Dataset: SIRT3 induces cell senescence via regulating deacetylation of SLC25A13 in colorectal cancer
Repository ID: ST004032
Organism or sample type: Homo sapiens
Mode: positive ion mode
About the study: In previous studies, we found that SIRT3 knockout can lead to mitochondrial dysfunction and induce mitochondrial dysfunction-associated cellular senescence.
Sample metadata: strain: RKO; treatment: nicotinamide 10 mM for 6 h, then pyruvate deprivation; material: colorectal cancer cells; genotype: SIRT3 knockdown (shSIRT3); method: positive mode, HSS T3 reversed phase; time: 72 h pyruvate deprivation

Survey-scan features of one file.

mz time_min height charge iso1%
153.1267 10.32 4.2e5 - -
331.2473 10.34 4.8e6 1 24
114.0369 10.34 2.7e6 - -
254.2464 10.34 2.7e6 - -
839.4565 10.34 1.4e6 - -
839.6569 10.34 1.3e6 - -
91.0543 10.34 1.1e6 - -
352.1306 10.34 1.1e6 - -
380.1616 10.34 1.1e6 - -
215.5284 10.34 1.0e6 - -
373.0597 10.34 9.9e5 - -
839.8580 10.34 8.6e5 - -
262.1059 10.34 8.6e5 - -
1048.5682 10.34 5.9e5 2 152
302.2132 10.34 5.7e5 - -
216.1009 10.34 5.1e5 - -
307.1093 10.34 5.0e5 - -
189.0683 10.34 4.2e5 - -
216.5288 10.34 4.0e5 - -
217.1423 10.34 3.9e5 - -
529.3681 10.35 3.3e6 1 32
288.2517 10.35 1.5e6 1 17
236.0416 10.37 8.8e5 - -
112.5193 10.37 4.4e5 - -
198.1843 10.38 4.7e6 1 14
289.2470 10.38 2.7e6 - -
382.1521 10.38 1.6e6 - -
163.1473 10.38 1.3e6 - -
282.1450 10.38 1.2e6 - -
245.1735 10.38 1.1e6 - -
509.3539 10.38 1.0e6 - -
124.1117 10.38 6.0e5 - -
298.1268 10.38 5.2e5 - -
227.1631 10.38 5.0e5 - -
121.1008 10.38 3.7e5 - -
480.3060 10.40 5.1e6 1 27
180.1738 10.40 3.2e6 1 11
224.1270 10.40 1.8e6 1 16
208.1685 10.40 1.1e6 - -
181.1577 10.40 1.1e6 - -
500.1822 10.40 1.1e6 1 35
761.5015 10.40 7.9e5 1 51
295.2253 10.40 5.1e5 - -
209.1526 10.40 5.0e5 - -
138.1271 10.40 4.9e5 - -
93.0700 10.40 3.9e5 - -
414.3303 10.42 4.2e6 1 23
200.2363 10.42 2.4e6 1 13
418.3867 10.42 1.3e6 - -
714.8062 10.42 5.3e5 - -
185.1639 10.43 5.5e5 - -
496.3678 10.43 4.6e5 - -
779.6057 10.43 4.6e5 - -
112.9666 10.43 3.8e5 - -
180.1010 10.45 1.4e6 - -
258.2778 10.45 1.2e6 - -
462.3403 10.45 1.2e6 - -
528.1771 10.45 1.0e6 - -
125.0957 10.45 4.9e5 - -
169.0487 10.45 4.4e5 - -
352.2438 10.45 4.2e5 - -
316.2829 10.46 4.7e5 - -
332.3139 10.48 9.1e5 - -
247.1543 10.48 4.7e5 - -
250.1107 10.49 3.2e6 - -
346.3296 10.49 7.3e5 - -
273.1252 10.49 6.8e5 - -
332.2049 10.49 5.8e5 - -
112.5194 10.49 4.1e5 - -
169.0599 10.51 1.1e6 - -
214.2518 10.51 1.0e6 - -
94.0452 10.51 7.0e5 - -
260.1479 10.51 6.7e5 - -
151.1110 10.51 4.8e5 - -
332.2776 10.51 4.4e5 - -
687.2113 10.53 1.2e6 1 36
276.2671 10.53 1.0e6 - -
445.1833 10.54 2.8e6 1 29
466.3273 10.54 1.5e6 - -
230.2103 10.54 5.1e5 - -
353.1147 10.54 4.6e5 - -
216.0678 10.54 4.4e5 - -
280.2620 10.56 3.7e6 1 19
246.1509 10.57 3.6e6 - -
104.1069 10.57 1.5e6 - -
453.1857 10.57 1.0e6 - -
381.1457 10.57 6.8e5 - -
469.1597 10.57 5.4e5 - -
215.1870 10.57 5.1e5 - -
169.1215 10.57 3.7e5 - -
431.2042 10.59 2.3e6 1 30
194.1167 10.59 6.2e5 - -
317.1774 10.59 5.8e5 - -
378.3095 10.59 5.3e5 - -
427.3757 10.59 4.4e5 - -
140.0698 10.59 3.8e5 - -
113.0343 10.61 3.7e6 - -
294.1320 10.61 7.0e5 - -
119.0852 10.62 1.6e6 - -
286.2725 10.62 1.3e6 - -
243.2054 10.62 7.1e5 - -
268.2621 10.62 6.1e5 - -
534.2931 10.64 2.0e6 1 24
183.9877 10.64 1.0e6 - -
214.1790 10.64 6.7e5 - -
330.2042 10.65 3.5e6 2 38
659.4010 10.65 1.0e6 1 38
167.9928 10.65 6.3e5 - -
445.1833 10.67 4.7e6 1 27
462.2096 10.67 1.2e6 - -
467.1654 10.67 5.9e5 - -
306.6521 10.67 5.1e5 - -
307.1477 10.67 4.7e5 - -
124.0829 10.67 4.5e5 - -
108.5174 10.67 4.2e5 - -
797.6331 10.69 1.7e6 1 43
478.3258 10.69 7.3e5 - -
75.5753 10.69 6.2e5 - -
318.1601 10.69 4.4e5 - -
346.3296 10.70 4.4e6 1 27
296.1448 10.70 4.0e6 2 34
496.2994 10.70 1.3e6 - -
421.1081 10.70 1.1e6 - -
324.2857 10.70 1.0e6 - -
523.2972 10.70 1.0e6 2 37
233.1094 10.70 8.3e5 - -
362.3244 10.70 6.9e5 - -
496.2887 10.70 4.5e5 - -
100.5099 10.70 4.2e5 - -
284.2932 10.70 3.8e5 - -
99.0137 10.70 3.7e5 - -
343.2936 10.72 2.8e6 1 23
331.2824 10.72 2.4e6 1 19
369.3460 10.72 1.5e6 - -
524.2961 10.72 1.3e6 2 41
313.2718 10.72 1.3e6 1 22
306.1502 10.72 1.2e6 - -
316.6579 10.72 7.4e5 - -
300.1789 10.72 7.3e5 - -
98.0136 10.72 5.4e5 - -
316.2829 10.72 5.0e5 - -
448.2303 10.73 9.3e5 - -
340.2286 10.73 6.6e5 - -
295.2588 10.73 6.5e5 - -
240.2308 10.73 5.1e5 - -
991.6667 10.75 2.3e6 1 52
317.6581 10.75 1.1e6 - -
240.1945 10.75 5.5e5 - -
1013.6484 10.75 3.7e5 1 64
519.3225 10.76 4.5e6 1 17
286.9565 10.76 6.7e5 - -
207.0940 10.76 6.7e5 - -
289.0465 10.76 3.9e5 - -
429.1885 10.78 3.3e6 1 26
338.2589 10.78 2.0e6 1 28
214.2518 10.78 1.4e6 - -
297.1316 10.78 1.2e6 - -
151.0747 10.78 7.8e5 - -
133.0641 10.78 7.2e5 - -
188.1061 10.78 5.5e5 - -
1017.6825 10.78 5.1e5 - -
294.1320 10.78 4.0e5 - -
285.2521 10.78 3.9e5 - -
496.3079 10.79 1.1e6 - -
112.5194 10.79 5.3e5 - -
195.0643 10.83 1.9e6 - -
270.3140 10.83 1.6e6 - -
146.9796 10.83 3.9e5 - -
123.0801 10.84 6.9e5 - -
155.9928 10.84 4.5e5 - -
272.2932 10.86 1.8e6 1 16
288.2517 10.86 5.3e5 - -
318.6555 10.86 3.9e5 - -
416.1528 10.87 6.7e5 - -
153.9926 10.87 6.7e5 - -
399.1263 10.87 4.6e5 - -
447.1989 10.89 2.6e6 1 30
284.2932 10.89 2.1e6 - -
470.2854 10.89 1.5e6 - -
469.1807 10.89 1.2e6 - -
342.2981 10.89 9.3e5 - -
467.3304 10.89 4.9e5 - -
228.2673 10.90 1.4e6 - -
286.3088 10.90 1.1e6 - -
195.9925 10.90 5.8e5 - -
239.2357 10.90 4.2e5 - -
296.2568 10.90 4.2e5 - -
512.3320 10.92 3.9e6 1 22
236.1398 10.92 2.3e6 - -
306.2772 10.92 1.6e6 - -
372.3087 10.92 8.4e5 - -
440.2747 10.92 5.5e5 - -
326.2129 10.93 2.9e6 1 24
412.3033 10.93 1.9e6 2 46
238.1369 10.93 7.8e5 - -
271.1525 10.93 5.6e5 - -
422.2874 10.93 4.3e5 - -
186.0904 10.95 4.3e6 1 15
91.0543 10.95 3.7e6 - -
332.3139 10.95 2.5e6 1 25
212.2361 10.95 1.1e6 - -
112.5194 10.95 9.7e5 - -
76.0739 10.95 5.2e5 - -
90.0915 10.95 4.8e5 - -
310.1604 10.95 4.8e5 - -
789.5422 10.95 4.7e5 - -
313.2355 10.95 4.5e5 - -
185.0827 10.95 4.3e5 - -
508.3374 10.95 4.0e5 - -
110.5216 10.96 1.9e6 - -
165.9821 10.96 8.3e5 - -
242.2828 10.96 8.0e5 - -
152.9941 10.96 6.3e5 - -
256.2983 10.98 4.9e6 1 14
440.3115 10.98 1.3e6 1 25
435.1647 10.98 9.9e5 - -
528.3053 10.98 9.2e5 - -
335.1037 10.98 8.2e5 - -
121.0426 10.98 8.0e5 - -
188.1221 10.98 7.2e5 - -
345.0849 10.99 5.2e6 1 22
139.9872 10.99 5.0e6 - -
88.0217 10.99 4.2e6 - -
80.0497 10.99 3.7e6 - -
109.1010 10.99 1.3e6 - -
155.1534 10.99 1.3e6 - -
96.8409 10.99 8.5e5 - -
83.0856 10.99 7.7e5 - -
188.1249 10.99 7.7e5 - -
221.1613 10.99 6.6e5 - -
314.3035 10.99 4.9e5 - -
437.1624 10.99 4.5e5 - -
221.1525 10.99 3.7e5 - -
546.3511 11.01 1.6e6 1 39
190.0488 11.01 9.5e5 - -
91.5047 11.01 6.5e5 - -
229.1787 11.01 5.6e5 - -
273.2520 11.02 2.2e6 - -
211.1681 11.02 1.9e6 - -
95.0856 11.02 1.2e6 - -
354.3345 11.02 1.0e6 1 25
266.1501 11.02 6.7e5 - -
398.3241 11.02 5.0e5 - -
525.3724 11.04 5.7e6 1 19
193.1577 11.04 2.5e6 - -
90.5070 11.04 1.6e6 - -
175.1472 11.04 1.4e6 - -
272.2569 11.04 5.1e5 - -
120.0252 11.05 1.8e6 - -
111.5217 11.05 1.8e6 - -
121.0229 11.05 8.4e5 - -
788.5407 11.05 8.3e5 - -
156.9899 11.07 2.8e6 - -
272.2204 11.07 2.6e6 1 21
260.1664 11.07 2.2e6 - -
254.2100 11.07 1.9e6 - -
457.3973 11.07 9.1e5 - -
382.2332 11.07 6.8e5 - -
358.2754 11.07 6.5e5 - -
469.3096 11.08 5.4e5 - -
486.2925 11.08 4.5e5 - -
279.0918 11.08 4.5e5 - -
374.3607 11.10 2.4e6 1 21
366.2901 11.10 1.0e6 - -
426.2954 11.10 9.4e5 - -
310.1242 11.10 6.1e5 - -
583.3206 11.10 4.1e5 - -
288.1423 11.11 1.4e6 - -
123.1164 11.11 9.1e5 - -
141.9827 11.13 2.0e6 - -
281.2935 11.13 1.8e6 - -
529.3539 11.13 8.1e5 1 42
269.2097 11.13 3.7e5 - -
109.5214 11.15 2.0e6 - -
466.2905 11.15 2.0e6 1 23
298.3451 11.15 2.0e6 - -
468.3061 11.15 1.7e6 - -
447.1988 11.15 1.4e6 1 33
265.1807 11.15 9.6e5 2 49
469.1807 11.15 6.9e5 - -
280.2480 11.15 6.6e5 - -
323.2901 11.15 5.6e5 - -
625.5155 11.15 3.9e5 - -
429.1884 11.16 3.1e6 1 24
340.3191 11.16 1.1e6 - -
512.3322 11.16 1.0e6 - -
610.3117 11.16 7.2e5 - -
130.5211 11.16 6.2e5 - -
446.2147 11.16 6.0e5 - -
344.3139 11.16 5.8e5 - -
181.0751 11.16 5.4e5 - -
451.1699 11.16 5.0e5 - -
207.0165 11.18 1.2e6 - -
229.0417 11.18 6.1e5 - -
118.0496 11.18 4.6e5 - -
242.2828 11.19 4.1e6 1 19
273.0894 11.19 2.9e6 1 22
131.5330 11.19 2.8e6 - -
184.9846 11.19 1.6e6 - -
328.3190 11.19 1.5e6 - -
158.9853 11.19 1.2e6 - -
226.0109 11.19 5.0e5 - -
132.0650 11.19 3.9e5 - -
448.2433 11.21 1.6e6 1 26
113.0165 11.21 1.2e6 - -
99.5122 11.21 9.6e5 - -
400.3763 11.21 3.9e5 - -
84.0576 11.21 3.8e5 - -
289.6394 11.22 1.1e6 2 37
284.2203 11.22 1.1e6 - -
506.3218 11.22 4.0e5 - -
490.2901 11.24 4.1e6 1 32
312.3242 11.24 3.1e6 1 22
132.5307 11.24 1.3e6 - -
550.3127 11.24 4.6e5 - -
132.0346 11.24 4.5e5 - -
272.1840 11.25 1.2e6 - -
372.3451 11.25 8.3e5 - -
427.3873 11.25 8.3e5 - -
298.6449 11.25 5.0e5 - -
838.5451 11.25 4.6e5 - -
297.2407 11.25 4.6e5 - -
601.3311 11.25 3.9e5 - -
400.3398 11.27 2.6e6 1 25
91.0543 11.27 1.6e6 - -
195.1369 11.27 1.4e6 - -
447.1986 11.27 1.3e6 1 35
214.0885 11.27 9.9e5 - -
81.0450 11.27 8.0e5 - -
314.3397 11.27 6.2e5 - -
454.2906 11.27 5.9e5 - -
334.3086 11.27 5.6e5 - -
279.2303 11.27 5.2e5 - -
151.1474 11.27 5.0e5 - -
300.2152 11.27 4.7e5 - -
288.6393 11.28 3.3e6 2 41
351.3211 11.28 2.5e6 - -
426.3189 11.28 1.3e6 2 45
560.3088 11.28 1.1e6 1 35
310.1525 11.28 8.1e5 2 28
469.1805 11.28 7.3e5 - -
1043.6982 11.28 6.6e5 1 56
504.3410 11.28 6.5e5 - -
769.5520 11.28 6.3e5 - -
354.3343 11.28 4.8e5 - -
256.2984 11.30 1.2e6 - -
572.3675 11.30 7.7e5 - -
290.6371 11.30 7.4e5 - -
549.3129 11.30 5.0e5 - -
158.1532 11.31 4.4e6 - -
159.0796 11.31 1.4e6 - -
522.3203 11.31 6.3e5 - -
111.5188 11.33 6.8e5 - -
355.0614 11.33 5.4e5 - -
702.5351 11.33 4.3e5 - -
426.3552 11.34 2.0e6 - -
186.9800 11.34 6.7e5 - -
215.2233 11.34 6.5e5 - -
183.0090 11.34 5.3e5 - -
359.0138 11.34 4.1e5 - -
140.0699 11.34 3.7e5 - -
314.3036 11.36 9.7e5 - -
284.3295 11.36 4.9e5 - -
453.1860 11.37 3.3e6 - -
133.0641 11.37 2.9e6 - -
371.3247 11.37 2.0e6 - -
110.5215 11.37 1.6e6 - -
181.0135 11.37 1.3e6 - -
408.3212 11.37 1.0e6 - -
105.0698 11.37 7.3e5 - -
258.2050 11.37 6.3e5 - -
498.3165 11.37 5.3e5 - -
209.0119 11.37 5.1e5 - -
448.2302 11.39 1.6e6 - -
408.2909 11.39 1.3e6 - -
657.1751 11.39 1.2e6 1 36
476.2619 11.39 6.9e5 - -
112.5194 11.39 5.8e5 - -
516.3054 11.39 5.4e5 - -
277.1786 11.39 5.1e5 - -
469.1598 11.39 5.0e5 - -
652.2198 11.39 4.9e5 - -
635.1932 11.39 4.0e5 - -
342.3348 11.40 4.7e5 - -
415.2091 11.42 2.6e6 1 27
402.3920 11.42 1.2e6 - -
437.1910 11.42 8.5e5 - -
424.2489 11.42 5.7e5 - -
265.2672 11.42 5.6e5 - -
254.1195 11.42 5.4e5 - -
421.1082 11.42 4.1e5 - -
480.3423 11.43 4.4e6 1 29
316.2829 11.43 2.4e6 1 28
426.2590 11.43 1.8e6 - -
223.9872 11.43 1.7e6 - -
338.2647 11.43 1.1e6 - -
460.2665 11.43 1.0e6 - -
393.7381 11.43 7.6e5 - -
280.2619 11.43 7.0e5 - -
196.0158 11.43 7.0e5 - -
